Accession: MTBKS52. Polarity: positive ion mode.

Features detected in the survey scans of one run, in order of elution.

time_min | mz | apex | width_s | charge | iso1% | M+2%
2.48 | 201.018 | 2.0e0 | 4 | - | - | -
2.49 | 615.262 | 2.0e0 | 5 | - | - | -
2.49 | 171.140 | 4.1e0 | 5 | - | - | -
2.49 | 181.092 | 3.0e0 | 3 | - | - | -
2.51 | 279.102 | 9.3e0 | 3 | - | - | -
2.52 | 247.966 | 1.5e1 | 4 | - | - | -
2.53 | 110.021 | 8.1e0 | 4 | - | - | -
2.55 | 103.055 | 1.9e1 | 3 | - | - | -
2.55 | 452.174 | 1.3e1 | 3 | - | - | -
2.55 | 131.052 | 2.6e1 | 3 | - | - | -
2.55 | 149.063 | 1.8e1 | 4 | - | - | -
2.55 | 100.511 | 8.1e0 | 3 | - | - | -
2.56 | 111.982 | 8.9e0 | 5 | - | - | -
2.57 | 135.069 | 5.1e0 | 2 | - | - | -
2.59 | 156.965 | 4.9e0 | 3 | - | - | -
2.60 | 149.949 | 6.1e0 | 4 | - | - | -
2.60 | 126.956 | 4.2e0 | 5 | - | - | -
2.63 | 110.019 | 7.1e0 | 4 | - | - | -
2.64 | 308.108 | 1.2e1 | 3 | - | - | -
2.65 | 117.938 | 1.1e1 | 4 | - | - | -
2.66 | 203.144 | 3.6e1 | 3 | - | - | -
2.66 | 111.021 | 1.6e1 | 9 | - | - | -
2.66 | 100.506 | 1.0e1 | 8 | - | - | -
2.66 | 483.207 | 9.1e0 | 6 | - | - | -
2.66 | 261.050 | 2.3e1 | 3 | - | - | -
2.66 | 111.987 | 7.1e0 | 5 | - | - | -
2.67 | 130.014 | 5.1e0 | 5 | - | - | -
2.70 | 422.154 | 8.0e0 | 8 | - | - | -
2.70 | 184.972 | 5.1e0 | 4 | - | - | -
2.70 | 446.218 | 3.0e0 | 4 | - | - | -
2.71 | 169.981 | 7.1e0 | 6 | - | - | -
2.71 | 142.971 | 6.1e0 | 4 | - | - | -
2.71 | 130.967 | 3.4e1 | 4 | - | - | -
2.71 | 186.957 | 2.6e1 | 15 | - | - | -
2.71 | 102.015 | 1.1e1 | 4 | - | - | -
2.71 | 155.005 | 1.0e1 | 3 | - | - | -
2.74 | 149.053 | 2.0e0 | 4 | - | - | -
2.75 | 332.202 | 5.1e0 | 3 | - | - | -
2.75 | 499.188 | 2.0e0 | 4 | - | - | -
2.76 | 130.009 | 3.0e0 | 3 | - | - | -
2.76 | 183.966 | 3.0e0 | 3 | - | - | -
2.77 | 308.097 | 2.0e1 | 2 | - | - | -
2.77 | 254.092 | 1.4e1 | 3 | - | - | -
2.77 | 114.970 | 1.0e1 | 8 | - | - | -
2.77 | 102.093 | 5.1e0 | 8 | - | - | -
2.78 | 159.033 | 1.9e1 | 3 | - | - | -
2.78 | 116.073 | 3.0e0 | 5 | - | - | -
2.79 | 159.972 | 1.1e1 | 8 | - | - | -
2.79 | 117.935 | 7.1e0 | 3 | - | - | -
2.79 | 171.136 | 3.0e0 | 5 | - | - | -
2.82 | 130.011 | 7.1e0 | 4 | - | - | -
2.82 | 102.127 | 2.0e0 | 4 | - | - | -
2.84 | 199.054 | 5.1e0 | 3 | - | - | -
2.84 | 124.961 | 4.1e0 | 6 | - | - | -
2.84 | 100.017 | 2.0e0 | 6 | - | - | -
2.85 | 111.019 | 1.6e1 | 5 | - | - | -
2.85 | 103.038 | 6.5e0 | 2 | - | - | -
2.86 | 100.512 | 7.1e0 | 2 | - | - | -
2.86 | 117.962 | 4.1e0 | 5 | - | - | -
2.86 | 193.934 | 4.1e0 | 5 | - | - | -
2.88 | 111.989 | 1.1e1 | 6 | - | - | -
2.89 | 128.952 | 3.0e1 | 9 | - | - | -
2.92 | 111.022 | 1.9e1 | 13 | - | - | -
2.92 | 115.968 | 1.0e1 | 4 | - | - | -
2.93 | 139.952 | 2.0e0 | 6 | - | - | -
2.93 | 135.102 | 2.4e1 | 4 | - | - | -
2.93 | 284.993 | 4.1e0 | 4 | - | - | -
2.94 | 145.931 | 1.1e1 | 6 | - | - | -
2.94 | 112.964 | 1.1e1 | 5 | - | - | -
2.94 | 156.969 | 6.1e0 | 5 | - | - | -
2.94 | 155.013 | 6.1e0 | 4 | - | - | -
2.95 | 112.024 | 7.7e0 | 4 | - | - | -
2.95 | 307.096 | 3.0e0 | 4 | - | - | -
2.98 | 139.020 | 6.8e0 | 8 | - | - | -
2.99 | 154.958 | 2.0e0 | 5 | - | - | -
3.00 | 289.126 | 5.1e0 | 4 | - | - | -
3.01 | 114.979 | 1.1e1 | 4 | - | - | -
3.01 | 488.166 | 2.0e0 | 5 | - | - | -
3.02 | 112.953 | 4.1e0 | 5 | - | - | -
3.02 | 138.974 | 3.0e0 | 5 | - | - | -
3.03 | 115.959 | 5.8e0 | 4 | - | - | -
3.04 | 373.247 | 1.2e1 | 2 | - | - | -
3.04 | 114.972 | 1.3e1 | 4 | - | - | -
3.05 | 186.960 | 3.0e1 | 12 | - | - | -
3.05 | 110.025 | 5.5e0 | 5 | - | - | -
3.08 | 126.959 | 4.1e0 | 5 | - | - | -
3.08 | 473.148 | 2.2e0 | 3 | - | - | -
3.09 | 151.052 | 5.1e0 | 3 | - | - | -
3.09 | 159.972 | 9.1e0 | 6 | - | - | -
3.10 | 158.010 | 1.6e1 | 7 | - | - | -
3.10 | 126.967 | 6.1e0 | 4 | - | - | -
3.11 | 116.070 | 6.1e0 | 4 | - | - | -
3.12 | 229.159 | 3.3e1 | 7 | - | - | -
3.12 | 182.987 | 8.1e0 | 3 | - | - | -
3.12 | 392.171 | 3.0e0 | 4 | - | - | -
3.13 | 102.127 | 2.0e0 | 4 | - | - | -
3.14 | 100.510 | 7.1e0 | 12 | - | - | -
3.15 | 236.947 | 7.1e0 | 5 | - | - | -
3.17 | 128.956 | 3.8e1 | 28 | - | - | -
3.18 | 145.924 | 6.1e0 | 4 | - | - | -
3.18 | 140.964 | 4.1e0 | 3 | - | - | -
3.19 | 303.148 | 1.3e1 | 4 | - | - | -
3.20 | 129.044 | 4.1e0 | 8 | - | - | -
3.20 | 415.233 | 2.0e0 | 6 | - | - | -
3.20 | 209.097 | 1.4e1 | 3 | - | - | -
3.20 | 263.164 | 6.5e0 | 4 | - | - | -
3.21 | 182.994 | 7.0e0 | 4 | - | - | -
3.22 | 353.091 | 3.5e1 | 3 | - | - | -
3.22 | 114.969 | 9.1e0 | 6 | - | - | -
3.23 | 100.513 | 1.0e1 | 4 | - | - | -
3.23 | 413.101 | 6.1e0 | 2 | - | - | -
3.23 | 407.167 | 5.1e0 | 5 | - | - | -
3.24 | 130.967 | 3.8e1 | 9 | - | - | -
3.24 | 267.141 | 1.4e1 | 5 | - | - | -
3.24 | 140.072 | 1.1e1 | 2 | - | - | -
3.26 | 141.961 | 3.6e1 | 9 | - | - | -
3.26 | 111.019 | 1.7e1 | 3 | - | - | -
3.26 | 158.010 | 1.6e1 | 5 | - | - | -
3.26 | 282.082 | 3.0e0 | 7 | - | - | -
3.27 | 154.998 | 1.0e1 | 8 | - | - | -
3.27 | 728.200 | 9.1e0 | 3 | - | - | -
3.27 | 100.508 | 8.1e0 | 4 | - | - | -
3.27 | 473.230 | 3.0e0 | 3 | - | - | -
3.28 | 111.989 | 1.0e1 | 5 | - | - | -
3.28 | 112.960 | 6.1e0 | 4 | - | - | -
3.29 | 236.944 | 8.3e0 | 5 | - | - | -
3.30 | 115.967 | 8.1e0 | 11 | - | - | -
3.30 | 102.036 | 5.5e0 | 4 | - | - | -
3.31 | 555.219 | 2.0e0 | 5 | - | - | -
3.32 | 111.023 | 1.9e1 | 4 | - | - | -
3.34 | 460.197 | 4.1e0 | 3 | - | - | -
3.35 | 209.154 | 1.4e1 | 2 | - | - | -
3.35 | 614.214 | 4.1e0 | 2 | - | - | -
3.37 | 465.183 | 5.1e0 | 5 | - | - | -
3.37 | 563.141 | 4.1e0 | 5 | - | - | -
3.37 | 500.072 | 1.3e1 | 2 | - | - | -
3.39 | 186.961 | 2.9e1 | 13 | - | - | -
3.39 | 145.083 | 7.5e0 | 4 | - | - | -
3.40 | 112.960 | 9.1e0 | 6 | - | - | -
3.42 | 100.508 | 7.1e0 | 5 | - | - | -
3.43 | 130.008 | 6.1e0 | 4 | - | - | -
3.44 | 744.212 | 4.1e0 | 3 | - | - | -
3.44 | 411.090 | 2.0e0 | 4 | - | - | -
3.45 | 145.934 | 1.3e1 | 9 | - | - | -
3.46 | 185.012 | 4.1e0 | 5 | - | - | -
3.46 | 118.080 | 3.0e0 | 2 | - | - | -
3.46 | 117.968 | 3.0e0 | 3 | - | - | -
3.49 | 141.962 | 3.8e1 | 15 | - | - | -
3.49 | 115.966 | 1.2e1 | 19 | - | - | -
3.49 | 102.091 | 8.1e0 | 6 | - | - | -
3.50 | 117.943 | 7.2e0 | 4 | - | - | -
3.51 | 169.984 | 1.3e1 | 5 | - | - | -
3.51 | 112.016 | 1.0e1 | 12 | - | - | -
3.52 | 142.963 | 5.1e0 | 4 | - | - | -
3.53 | 116.986 | 4.1e0 | 4 | - | - | -
3.53 | 114.970 | 6.1e0 | 5 | - | - | -
3.54 | 128.952 | 3.4e1 | 19 | - | - | -
3.54 | 111.986 | 1.2e1 | 7 | - | - | -
3.55 | 594.807 | 1.0e1 | 2 | - | - | -
3.59 | 169.979 | 8.1e0 | 4 | - | - | -
3.59 | 116.079 | 3.0e0 | 4 | - | - | -
3.59 | 634.081 | 3.8e1 | 3 | - | - | -
3.59 | 129.955 | 3.0e0 | 5 | - | - | -
3.60 | 102.096 | 5.1e0 | 4 | - | - | -
3.62 | 158.004 | 1.6e1 | 5 | - | - | -
3.63 | 130.013 | 5.4e0 | 6 | - | - | -
3.64 | 177.057 | 3.3e1 | 4 | - | - | -
3.64 | 130.168 | 1.4e1 | 3 | - | - | -
3.65 | 143.968 | 9.1e0 | 3 | - | - | -
3.65 | 474.253 | 4.1e0 | 5 | - | - | -
3.65 | 534.180 | 2.0e0 | 4 | - | - | -
3.66 | 112.971 | 6.1e0 | 4 | - | - | -
3.67 | 102.017 | 8.1e0 | 4 | - | - | -
3.68 | 130.971 | 3.7e1 | 5 | - | - | -
3.68 | 479.081 | 1.7e1 | 3 | - | - | -
3.69 | 773.230 | 3.1e1 | 4 | - | - | -
3.70 | 154.999 | 1.2e1 | 6 | - | - | -
3.70 | 743.209 | 3.3e1 | 5 | - | - | -
3.70 | 229.149 | 7.1e0 | 3 | - | - | -
3.71 | 583.159 | 3.6e1 | 4 | - | - | -
3.71 | 110.019 | 1.4e1 | 4 | - | - | -
3.72 | 111.022 | 2.3e1 | 15 | - | - | -
3.72 | 140.956 | 3.0e0 | 5 | - | - | -
3.73 | 158.008 | 1.4e1 | 6 | - | - | -
3.73 | 100.015 | 3.0e0 | 6 | - | - | -
3.75 | 186.959 | 3.1e1 | 4 | - | - | -
3.75 | 111.983 | 1.3e1 | 3 | - | - | -
3.75 | 145.928 | 1.1e1 | 5 | - | - | -
3.75 | 100.506 | 6.1e0 | 6 | - | - | -
3.76 | 100.512 | 9.1e0 | 11 | - | - | -
3.77 | 408.184 | 1.3e1 | 5 | - | - | -
3.79 | 461.104 | 2.0e1 | 2 | - | - | -
3.79 | 610.100 | 1.4e1 | 3 | - | - | -
3.79 | 637.071 | 9.1e0 | 4 | - | - | -
3.80 | 338.553 | 3.6e1 | 5 | - | - | -
3.80 | 1743.478 | 3.4e1 | 3 | - | - | -
3.80 | 1216.218 | 3.3e1 | 7 | - | - | -
3.80 | 683.086 | 1.9e1 | 3 | - | - | -
3.80 | 308.535 | 4.1e0 | 6 | - | - | -
3.81 | 675.101 | 2.2e1 | 6 | - | - | -
